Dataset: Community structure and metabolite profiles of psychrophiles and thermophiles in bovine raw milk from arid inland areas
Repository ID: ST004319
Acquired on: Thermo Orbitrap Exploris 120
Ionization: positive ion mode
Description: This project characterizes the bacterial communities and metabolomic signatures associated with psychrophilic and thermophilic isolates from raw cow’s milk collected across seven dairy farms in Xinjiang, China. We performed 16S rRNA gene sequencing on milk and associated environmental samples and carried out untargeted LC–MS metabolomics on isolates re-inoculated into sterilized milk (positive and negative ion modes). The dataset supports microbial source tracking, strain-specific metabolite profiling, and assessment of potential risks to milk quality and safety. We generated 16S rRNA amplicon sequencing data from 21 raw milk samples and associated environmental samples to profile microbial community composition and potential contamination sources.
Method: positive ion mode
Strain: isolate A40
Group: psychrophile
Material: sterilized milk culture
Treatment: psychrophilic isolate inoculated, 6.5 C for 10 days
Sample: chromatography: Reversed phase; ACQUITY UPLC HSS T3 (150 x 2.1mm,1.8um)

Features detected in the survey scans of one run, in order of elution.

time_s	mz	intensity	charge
358	358.3325	3.4e5	1
358	209.1905	1.7e5	-
358	688.2342	1.4e5	1
358	743.3106	1.1e5	-
358	119.0858	1.1e5	-
358	397.2019	7.3e4	-
358	738.3561	5.3e4	-
358	330.2504	5.2e4	-
358	408.3529	4.7e4	-
358	313.2380	4.4e4	-
358	679.6194	3.8e4	-
358	356.3531	2.8e5	1
358	281.1391	1.0e5	-
358	588.4332	4.4e4	-
358	763.5171	4.3e4	-
359	191.1435	1.1e5	-
359	135.0807	7.4e4	-
359	454.1720	5.0e4	-
359	267.1960	4.5e4	-
359	342.3740	4.2e4	-
359	186.1856	9.9e4	-
359	328.3581	8.8e4	-
359	167.9989	5.0e4	-
359	545.3274	4.4e4	-
359	278.2850	9.2e4	-
359	510.3084	7.1e4	-
359	352.3219	6.2e4	-
359	538.3400	5.5e4	-
359	201.9730	4.8e4	-
359	537.2459	4.7e4	-
359	364.6957	4.5e4	-
359	544.4069	4.2e4	-
359	395.3681	3.9e4	-
359	234.1624	1.8e5	-
359	236.1595	6.1e4	-
359	482.4059	5.6e4	-
359	307.1893	4.8e4	-
359	817.5123	4.5e4	-
360	344.3530	3.4e5	1
360	286.0717	9.8e4	-
360	500.3805	5.1e4	-
360	180.1386	4.7e4	-
360	235.1334	2.7e5	1
360	257.1154	1.7e5	-
360	448.8375	8.7e4	-
360	410.3254	8.2e4	-
360	285.2045	8.0e4	-
360	292.2260	5.4e4	-
360	137.1076	5.3e4	-
360	780.5532	4.7e4	-
360	151.0967	4.5e4	-
360	112.0209	1.2e5	-
360	290.2849	9.0e4	-
360	318.2414	5.7e4	-
360	412.3281	5.7e4	-
360	760.2219	5.3e4	-
360	524.3721	5.3e4	-
360	722.4792	3.9e4	-
361	388.3431	1.5e5	1
361	456.3539	6.6e4	-
361	313.2381	4.7e4	-
361	270.2435	4.5e4	-
361	542.4273	4.4e4	-
361	705.5845	3.8e4	-
361	219.1748	1.8e5	-
361	448.3356	1.2e5	-
361	795.6472	7.3e4	-
361	175.1485	5.2e4	-
361	282.3161	5.2e4	-
361	359.2417	4.9e4	-
361	372.3111	4.8e4	-
361	101.5089	4.6e4	-
361	197.1541	4.5e4	-
361	426.3223	2.6e5	2
361	344.2800	1.1e5	-
361	355.0706	7.1e4	-
361	330.5014	5.3e4	-
361	307.2256	4.7e4	-
361	512.4166	4.4e4	-
361	712.2347	4.1e4	-
362	398.3270	2.2e5	2
362	320.2587	7.8e4	-
362	278.2484	7.5e4	-
362	129.0661	4.7e4	-
362	556.4433	4.1e4	-
362	226.9520	3.8e4	-
362	759.2238	7.0e4	-
362	723.5187	5.9e4	-
362	395.1692	4.6e4	-
362	372.3482	4.1e4	-
362	888.5708	4.1e4	-
362	176.9722	4.1e4	-
362	441.3742	4.0e4	-
362	338.3081	4.9e4	-
362	908.5395	4.8e4	-
362	268.3005	1.8e5	1
362	408.3523	8.7e4	-
362	539.2113	4.9e4	-
362	225.1320	4.0e4	-
363	594.3636	1.1e5	-
363	358.3690	9.8e4	-
363	243.1384	8.7e4	-
363	526.2938	6.0e4	-
363	125.0842	6.0e4	-
363	924.5348	5.8e4	-
363	124.0395	5.5e4	-
363	277.1797	5.3e4	-
363	361.1057	5.0e4	-
363	104.1072	4.8e4	-
363	345.2408	4.6e4	-
363	203.1798	4.3e4	-
363	749.5293	1.5e5	1
363	129.1276	1.4e5	-
363	258.2795	1.1e5	-
363	572.3817	7.4e4	-
363	339.1231	5.7e4	-
363	265.1803	5.6e4	-
363	540.4121	5.4e4	-
363	254.1661	5.1e4	-
363	553.4393	4.7e4	-
363	109.1014	4.7e4	-
363	314.3425	4.7e4	-
363	155.9750	4.3e4	-
363	487.2984	1.5e5	-
363	244.2276	1.4e5	-
363	248.1705	4.7e4	-
363	143.0341	4.7e4	-
363	285.2990	4.5e4	-
363	742.4487	4.4e4	-
363	199.1697	4.2e4	-
363	342.3373	4.1e4	-
364	707.3926	2.0e5	-
364	377.8193	1.0e5	-
364	597.4887	7.5e4	-
364	337.2365	6.1e4	-
364	772.5191	4.9e4	-
364	130.0865	4.7e4	-
364	401.3462	4.6e4	-
364	150.0269	4.4e4	-
364	253.1626	3.7e5	-
364	198.1856	5.5e4	-
364	323.4934	4.9e4	-
364	408.3324	4.0e4	-
364	774.6403	3.7e4	-
364	478.2943	9.4e4	-
364	510.2843	6.5e4	-
364	211.1697	5.9e4	-
364	539.1650	5.2e4	-
364	203.1433	5.0e4	-
364	143.0818	4.6e4	-
364	310.3111	4.9e4	-
364	382.1994	4.5e4	-
364	425.2327	4.2e4	-
365	414.3817	9.7e4	-
365	262.1556	6.2e4	-
365	954.5448	5.0e4	-
365	872.5779	4.4e4	-
365	502.2944	1.3e5	-
365	315.1208	1.2e5	-
365	707.5934	5.7e4	-
365	227.2010	2.0e5	-
365	249.1830	1.8e5	-
365	817.6527	4.1e4	-
365	305.1580	3.9e4	-
365	764.5204	3.8e4	-
366	330.3009	3.0e5	1
366	218.1543	1.1e5	-
366	306.2434	9.6e4	-
366	112.5198	9.2e4	-
366	829.3480	9.2e4	-
366	437.4726	8.0e4	-
366	342.3739	6.6e4	-
366	813.2813	6.4e4	-
366	524.3716	5.7e4	-
366	383.2039	5.5e4	-
366	718.4496	5.0e4	-
366	552.4334	5.0e4	-
366	446.2757	4.3e4	-
366	664.4929	4.1e4	-
366	702.2498	1.1e5	-
366	418.2446	1.0e5	-
366	356.3897	8.2e4	-
366	817.5119	7.0e4	-
366	323.2428	4.4e4	-
366	406.3295	2.5e5	-
366	423.1997	1.4e5	-
366	194.1260	8.7e4	-
366	425.2151	8.7e4	-
366	394.3389	8.1e4	-
366	684.6511	6.1e4	-
366	745.5575	5.8e4	-
366	672.4327	5.1e4	-
366	341.1960	4.4e4	-
366	449.3727	1.1e5	-
366	301.0761	9.8e4	-
366	239.6649	6.7e4	-
366	722.4784	6.6e4	-
366	201.9726	6.1e4	-
366	121.0286	5.4e4	-
366	658.5106	4.6e4	-
366	235.1697	4.5e4	-
366	430.0897	4.0e4	-
367	149.0600	2.1e5	-
367	732.5569	1.0e5	-
367	123.0806	8.4e4	-
367	428.3749	6.5e4	-
367	372.3482	6.1e4	-
367	298.3113	5.4e4	-
367	269.2118	4.9e4	-
367	540.4475	4.8e4	-
367	151.0969	4.5e4	-
367	518.4066	3.4e5	1
367	888.5710	6.4e4	-
367	495.3016	6.2e4	-
367	427.2110	5.0e4	-
367	159.9695	4.8e4	-
367	284.3316	3.7e5	1
367	318.0991	1.6e5	-
367	337.1055	1.5e5	-
367	339.3729	1.3e5	-
367	509.2796	1.2e5	-
367	504.3247	1.0e5	-
367	708.3968	9.7e4	-
367	512.4160	7.5e4	-
367	841.6968	6.6e4	-
367	438.3199	6.4e4	-
367	294.2430	6.2e4	-
367	370.0333	5.8e4	-
368	533.3603	1.0e5	-
368	116.0530	8.7e4	-
368	806.5683	6.2e4	-
368	398.3261	5.1e4	-
368	620.4928	4.8e4	-
368	953.5414	8.3e4	1
368	368.0350	8.2e4	-
368	748.6207	5.9e4	-
368	663.4180	5.3e4	-
368	150.0269	5.1e4	-
368	111.1170	1.5e5	-
368	231.1245	7.9e4	-
368	835.6672	7.7e4	-
368	482.4058	7.1e4	-
368	385.3490	6.0e4	-
368	271.2276	6.0e4	-
368	473.3187	5.9e4	-
368	537.5364	4.4e4	-
368	302.2691	1.2e5	-
368	331.1809	1.0e5	-
368	316.2250	8.0e4	-
368	403.2326	5.8e4	-
368	540.5358	5.6e4	-
368	423.2175	5.6e4	-
368	869.6633	4.0e4	-
369	532.3563	2.5e5	-
369	402.3944	2.0e5	-
369	539.1641	8.8e4	-
369	325.2169	7.9e4	-
369	345.6051	7.8e4	-
369	223.1696	7.4e4	-
369	438.2667	5.1e4	-
369	424.3632	4.4e4	-
369	312.3629	1.7e5	-
369	199.1696	1.4e5	-
369	504.2807	1.3e5	-
369	277.1802	1.0e5	-
369	532.3134	6.8e4	-
369	678.5058	5.3e4	-
369	800.6153	4.2e4	-
369	143.0341	4.0e4	-
369	509.2363	1.9e5	1
369	270.2435	6.9e4	-
369	445.3413	6.9e4	-
369	184.0736	4.7e4	-
369	701.5040	4.1e4	-
370	907.5354	7.6e4	-
370	320.2568	7.6e4	-
370	750.5377	6.9e4	-
370	296.2948	6.6e4	-
370	407.3327	6.6e4	-
370	759.2234	6.5e4	-
370	323.2212	6.5e4	-
370	189.0807	6.5e4	-
370	283.2276	5.9e4	-
370	772.5190	5.2e4	-
370	747.6086	4.7e4	-
370	801.6863	2.6e5	-
370	281.2479	8.9e4	-
370	722.4797	6.5e4	-
370	383.3675	1.1e5	-
370	280.2642	1.0e5	-
370	335.2203	7.7e4	-
370	763.6051	6.9e4	-
370	390.2985	6.2e4	-
370	883.5380	6.1e4	-
370	263.2373	6.1e4	-
370	727.4655	5.9e4	-
370	817.7073	5.5e4	-
371	838.4869	1.4e5	1
371	293.2117	8.2e4	-
371	437.4725	7.8e4	-
371	789.6759	7.1e4	-
371	395.3674	5.8e4	-
371	211.1697	5.3e4	-
371	785.5868	4.7e4	-
371	350.3425	2.6e5	-
371	860.4695	2.4e5	1
371	429.0896	1.4e5	-
371	237.1852	1.0e5	-
371	112.5198	9.5e4	-
371	297.0832	3.5e5	1
371	368.3534	1.6e5	-
371	299.0623	1.2e5	-
371	274.0921	9.4e4	-
371	428.3978	8.4e4	-
371	702.5075	8.2e4	-
371	212.2012	7.9e4	-
371	225.0610	7.0e4	-
371	359.2422	5.9e4	-
371	193.1590	5.4e4	-
371	304.3001	5.1e4	-
371	201.1641	8.0e4	-
371	271.2278	6.2e4	-
371	137.1075	6.1e4	-
371	104.1071	6.1e4	-
371	184.1699	5.6e4	-
371	872.5775	5.6e4	-
372	326.3785	3.0e5	-
372	439.2124	1.0e5	-
372	123.0919	8.1e4	-
372	734.5699	8.0e4	-
372	103.9557	7.5e4	-
372	509.5850	7.1e4	-
372	224.0635	7.1e4	-
372	305.2097	7.0e4	-
372	448.1002	6.8e4	-
372	429.3734	6.4e4	-
372	255.2322	5.6e4	-
372	129.1024	5.6e4	-
372	129.0660	5.3e4	-
372	415.3576	1.3e5	-
372	240.2326	1.2e5	-
372	564.6447	6.5e4	-
372	760.2207	5.5e4	-
372	584.4738	5.5e4	-
372	339.3727	2.0e5	-
372	742.4492	7.2e4	-
373	386.3273	3.0e5	1
373	392.2884	6.4e4	-
373	438.3793	5.5e4	-
373	430.0886	4.8e4	-
373	399.3484	1.9e5	-
373	549.4878	9.8e4	-
373	114.0552	5.2e4	-
373	385.3338	3.0e5	-
373	608.3790	1.2e5	-
373	293.3016	1.2e5	-
373	283.2636	9.2e4	-
373	379.3686	7.6e4	-
373	914.7817	7.5e4	-
373	195.1383	4.2e4	-
373	414.3954	2.9e5	1
373	292.3003	2.1e5	-
373	586.3970	1.5e5	-
373	268.2642	1.2e5	-
373	345.1309	1.1e5	-
373	110.5218	9.9e4	-
373	411.2165	8.9e4	-
373	296.2584	8.5e4	-
373	316.2251	8.5e4	-
373	570.4590	7.9e4	-
373	395.3678	7.4e4	-
373	521.1381	7.3e4	-
374	380.3522	3.3e5	1
374	125.0905	3.2e5	-
374	802.6884	1.6e5	-
374	293.1361	1.2e5	-
374	676.4916	9.8e4	-
374	530.4654	8.1e4	-
374	193.1589	7.5e4	-
374	424.3775	2.8e5	1
374	447.0997	1.7e5	-
374	878.6990	1.2e5	-
374	679.6177	1.1e5	1
374	671.4290	9.2e4	-
374	668.1785	8.2e4	-
374	319.2268	6.4e4	-
374	703.5757	3.3e5	-
374	407.8478	1.7e5	-
374	307.2277	1.7e5	-
374	338.3922	1.6e5	-
374	233.1904	1.4e5	-
374	298.3478	1.3e5	-
374	223.2060	1.1e5	-
374	457.2056	1.1e5	-
374	309.3278	1.0e5	-
374	205.1955	9.7e4	-
374	198.1856	9.5e4	-
374	215.1799	8.5e4	-
374	167.1433	7.7e4	-
374	141.9835	6.7e4	-
